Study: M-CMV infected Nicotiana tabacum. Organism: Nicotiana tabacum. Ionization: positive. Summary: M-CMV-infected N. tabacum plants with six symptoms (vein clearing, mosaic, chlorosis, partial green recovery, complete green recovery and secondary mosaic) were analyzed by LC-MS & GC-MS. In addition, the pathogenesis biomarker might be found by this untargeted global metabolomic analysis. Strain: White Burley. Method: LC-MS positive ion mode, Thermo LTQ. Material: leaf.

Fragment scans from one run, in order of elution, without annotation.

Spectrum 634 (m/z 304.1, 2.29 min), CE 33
286.9[1000]
285.4[30]
272.1[11]
258.1[15]
199.1[204]
111.0[14]

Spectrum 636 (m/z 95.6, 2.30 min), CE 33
95.9[1000]
95.0[838]

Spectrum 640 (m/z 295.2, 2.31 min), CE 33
278.1[26]
277.1[120]
276.3[141]
262.4[58]
261.6[472]
251.0[139]
250.3[103]
248.3[29]
233.1[46]
232.2[37]
230.2[14]
224.6[14]
223.6[1000]
221.7[14]
216.1[14]
210.1[11]
202.3[16]
193.2[152]
190.2[15]
159.2[14]
143.1[35]
130.2[14]
123.1[48]

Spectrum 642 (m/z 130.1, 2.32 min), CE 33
130.1[1000]
73.9[26]

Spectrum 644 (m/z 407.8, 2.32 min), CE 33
398.1[14]
390.3[22]
389.2[31]
388.5[19]
387.7[13]
376.2[16]
375.2[76]
374.2[184]
301.4[24]
279.2[13]
275.1[14]
273.1[11]
130.0[1000]
128.9[16]

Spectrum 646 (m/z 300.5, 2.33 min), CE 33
283.2[13]
234.4[91]
217.1[12]
216.1[124]
206.2[22]
202.1[13]
194.2[25]
193.3[1000]
176.0[13]
159.0[25]
130.1[27]
123.0[52]
102.1[58]

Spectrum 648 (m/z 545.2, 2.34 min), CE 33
528.2[486]
527.4[101]
510.2[27]
492.0[81]
491.3[25]
366.1[1000]
348.2[291]
330.2[461]
320.2[25]
312.2[15]
190.0[17]

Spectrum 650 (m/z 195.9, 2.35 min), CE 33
181.7[46]
179.0[21]
178.1[55]
177.1[47]
167.0[11]
164.0[1000]
163.3[218]
121.1[17]

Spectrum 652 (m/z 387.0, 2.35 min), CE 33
377.9[15]
370.3[42]
369.6[65]
368.8[32]
368.1[20]
358.0[19]
355.3[19]
354.5[17]
352.2[1000]
351.4[196]
350.1[109]
348.6[27]
343.2[13]
325.8[13]
322.9[308]
318.9[17]
315.7[12]
314.6[23]
302.3[10]
299.2[13]
272.3[12]
262.3[23]
225.2[25]
224.1[25]
190.1[449]
174.1[241]
172.1[22]
130.1[32]

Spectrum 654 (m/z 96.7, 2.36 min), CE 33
97.0[1000]
95.9[737]

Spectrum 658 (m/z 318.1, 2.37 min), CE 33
300.9[619]
300.3[60]
283.2[23]
282.5[18]
265.1[1000]
247.0[528]
229.1[305]
223.0[14]
205.0[651]
187.0[147]
180.1[51]
179.1[61]
121.0[36]

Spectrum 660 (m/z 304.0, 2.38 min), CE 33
286.8[1000]
285.6[55]
271.1[10]
199.0[195]
111.0[17]

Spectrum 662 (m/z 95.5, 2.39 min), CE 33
96.0[1000]
95.0[914]

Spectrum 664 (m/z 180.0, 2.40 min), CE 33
180.2[25]
166.2[12]
163.1[1000]
162.2[198]
161.1[126]
152.0[45]
151.1[55]
149.0[11]
148.0[55]
146.9[49]
145.0[15]
138.0[10]
137.0[12]
136.0[19]
135.0[83]
133.9[536]
133.0[690]
132.0[209]
123.2[40]
122.1[10]
120.1[11]
119.1[12]
107.0[12]

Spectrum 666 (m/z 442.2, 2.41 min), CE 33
424.2[14]
385.3[11]
376.0[22]
348.0[24]
336.0[44]
335.0[1000]
314.7[13]
302.4[16]
292.0[15]
291.2[50]
284.2[28]
234.9[21]
234.2[42]
217.3[18]
216.2[220]
202.1[21]
193.3[13]
163.2[88]
159.1[27]

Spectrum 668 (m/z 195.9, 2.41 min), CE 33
181.9[44]
181.1[14]
179.0[24]
178.0[33]
177.1[33]
163.8[1000]
162.9[89]

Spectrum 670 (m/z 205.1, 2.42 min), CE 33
188.0[67]
187.1[1000]
186.1[559]
174.0[22]
171.9[11]
170.0[231]
169.0[118]
168.2[13]
163.1[12]
159.1[18]
158.1[27]
149.1[122]
135.0[11]
109.0[13]

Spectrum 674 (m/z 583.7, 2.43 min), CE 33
568.4[32]
567.4[63]
534.6[62]
533.7[517]
517.4[37]
513.7[55]
499.5[46]
485.5[62]
477.1[583]
476.5[1000]
467.4[41]
434.1[91]
433.1[759]
427.2[53]
426.3[79]
392.5[58]
391.8[43]
385.4[41]
377.1[58]
376.1[644]
335.0[157]
326.0[185]
298.2[65]
284.9[70]
284.3[36]
216.1[288]
202.1[55]
184.2[80]

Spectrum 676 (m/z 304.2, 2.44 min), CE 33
287.0[1000]
286.4[274]
285.6[44]
272.0[11]
199.0[232]
111.0[20]

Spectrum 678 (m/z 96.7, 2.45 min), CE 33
97.0[1000]
96.0[676]

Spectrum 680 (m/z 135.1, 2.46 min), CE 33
135.1[319]
116.9[20]
115.9[12]
106.9[38]
101.9[10]
89.0[1000]
73.8[14]
72.9[11]

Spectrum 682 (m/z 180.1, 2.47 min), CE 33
180.2[32]
163.0[1000]
162.1[153]
160.9[88]
153.2[17]
152.1[39]
151.0[109]
149.2[13]
148.1[54]
147.0[37]
145.1[16]
138.1[12]
137.1[24]
136.0[10]
135.0[136]
134.0[731]
133.0[654]
132.0[142]
122.9[24]
120.0[11]

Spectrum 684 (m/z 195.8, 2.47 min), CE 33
181.8[57]
179.0[21]
178.0[40]
177.0[44]
163.8[1000]
163.0[165]

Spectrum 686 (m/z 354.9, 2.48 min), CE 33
193.1[1000]

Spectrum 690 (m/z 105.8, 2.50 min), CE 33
105.9[1000]
88.9[124]
88.1[87]
86.9[39]
74.0[21]
72.9[197]
59.9[31]
58.9[15]

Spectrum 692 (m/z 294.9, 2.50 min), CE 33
277.8[1000]
276.4[33]
267.2[13]
263.1[11]
261.9[27]
250.8[75]
249.2[10]
232.8[81]
223.6[27]
221.1[10]
210.2[17]
198.1[42]
136.0[47]

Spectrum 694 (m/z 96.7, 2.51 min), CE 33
97.0[1000]
95.9[765]

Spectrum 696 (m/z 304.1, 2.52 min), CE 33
294.1[11]
286.9[1000]
286.2[89]
285.1[21]
270.9[13]
225.2[75]
199.1[188]
111.0[20]

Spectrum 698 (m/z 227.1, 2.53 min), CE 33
210.2[12]
209.1[31]
114.0[1000]

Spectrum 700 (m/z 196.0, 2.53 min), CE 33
181.7[58]
179.0[28]
178.0[37]
177.0[39]
163.9[1000]
163.1[149]

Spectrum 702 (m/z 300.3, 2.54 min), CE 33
283.2[1000]
281.2[14]
268.0[15]
245.2[21]

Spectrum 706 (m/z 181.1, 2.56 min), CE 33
165.0[32]
164.0[938]
163.1[720]
162.0[77]
161.0[23]
154.0[11]
153.0[98]
151.9[15]
148.9[126]
147.9[10]
139.2[12]
138.1[55]
137.0[29]
136.0[449]
135.1[235]
134.0[1000]
133.0[732]
132.1[61]
123.0[26]
122.0[483]
121.0[14]

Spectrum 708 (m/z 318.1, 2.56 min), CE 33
304.6[13]
301.0[429]
300.0[123]
267.4[12]
180.1[41]
156.1[12]
154.1[14]
138.9[1000]
121.0[34]

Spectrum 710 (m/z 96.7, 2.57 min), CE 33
96.9[1000]
95.9[624]

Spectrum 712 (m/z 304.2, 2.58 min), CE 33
286.9[1000]
286.1[198]
270.9[10]
225.2[13]
199.2[177]
111.0[17]

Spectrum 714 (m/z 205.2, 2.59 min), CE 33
188.1[62]
187.1[1000]
186.1[387]
177.1[11]
174.0[37]
172.9[15]
171.9[15]
170.0[295]
168.8[76]
159.0[15]
149.0[140]
120.8[11]

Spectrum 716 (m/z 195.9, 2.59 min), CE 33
181.8[39]
181.1[11]
179.0[22]
178.1[35]
177.1[40]
163.9[1000]
162.9[127]

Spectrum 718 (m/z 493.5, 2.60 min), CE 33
477.6[264]
476.4[1000]
475.7[106]
465.5[220]
464.4[634]
451.5[204]
450.5[700]
439.4[34]
438.5[141]
437.5[38]
436.5[161]
434.4[50]
424.4[24]
423.3[24]
422.3[92]
420.4[52]
419.4[182]
394.4[52]
377.3[26]
365.4[51]
351.4[27]
323.2[32]
322.2[115]
265.3[32]
253.2[39]
229.4[67]
214.3[44]
155.1[31]

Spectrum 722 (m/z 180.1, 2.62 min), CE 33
162.9[262]
162.1[38]
161.0[22]
152.0[192]
150.9[1000]
137.1[13]
135.1[24]
134.0[128]
133.0[148]
132.0[42]

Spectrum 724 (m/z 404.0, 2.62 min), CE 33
386.8[42]
225.1[1000]
207.0[250]
180.1[42]
175.1[15]

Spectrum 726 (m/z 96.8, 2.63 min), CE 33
96.9[1000]
95.9[596]

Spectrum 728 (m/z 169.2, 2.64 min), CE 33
152.0[47]
151.0[1000]

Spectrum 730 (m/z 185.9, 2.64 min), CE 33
168.1[70]
167.0[416]
156.9[46]
138.9[23]
110.9[74]
109.9[1000]

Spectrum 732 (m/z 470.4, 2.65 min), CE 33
454.3[54]
453.4[219]
452.5[171]
334.2[40]
309.4[138]
308.3[958]
302.3[12]
301.2[88]
292.2[30]
291.2[127]
290.3[59]
237.2[36]
234.2[71]
221.2[104]
220.1[1000]
172.2[15]
164.0[11]
163.0[150]
144.9[17]

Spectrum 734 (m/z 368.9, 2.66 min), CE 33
185.0[1000]
167.3[12]
109.9[54]

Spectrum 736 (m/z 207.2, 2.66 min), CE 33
206.9[93]
192.9[73]
190.1[324]
189.2[432]
188.0[1000]
179.0[109]
175.8[22]
174.2[25]
171.8[38]
171.0[41]
164.0[54]
162.8[33]
161.6[44]
160.4[215]
150.1[131]
149.2[44]
146.2[56]
142.4[40]
138.3[36]
134.0[35]
122.9[107]
119.3[117]

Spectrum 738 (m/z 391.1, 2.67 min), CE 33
207.0[1000]

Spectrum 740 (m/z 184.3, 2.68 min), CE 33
167.0[345]
166.1[31]
156.9[36]
139.1[14]
109.9[1000]
108.9[88]

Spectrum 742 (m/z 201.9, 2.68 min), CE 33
185.0[764]
184.0[1000]
183.0[552]
175.0[46]
174.0[40]
173.0[70]
172.1[35]
170.1[52]
168.9[179]
167.1[105]
165.9[104]
165.1[37]
159.2[49]
157.0[29]
156.1[134]
155.1[74]
146.0[22]
145.0[132]
140.9[32]
133.3[19]
128.9[50]
127.1[22]
125.0[22]
114.0[29]
112.7[44]
111.0[25]
101.9[52]
83.8[22]

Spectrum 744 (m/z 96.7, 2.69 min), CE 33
96.9[1000]
69.0[5]

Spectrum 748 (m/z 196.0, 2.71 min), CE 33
181.5[55]
179.0[21]
177.9[35]
177.0[37]
163.9[1000]
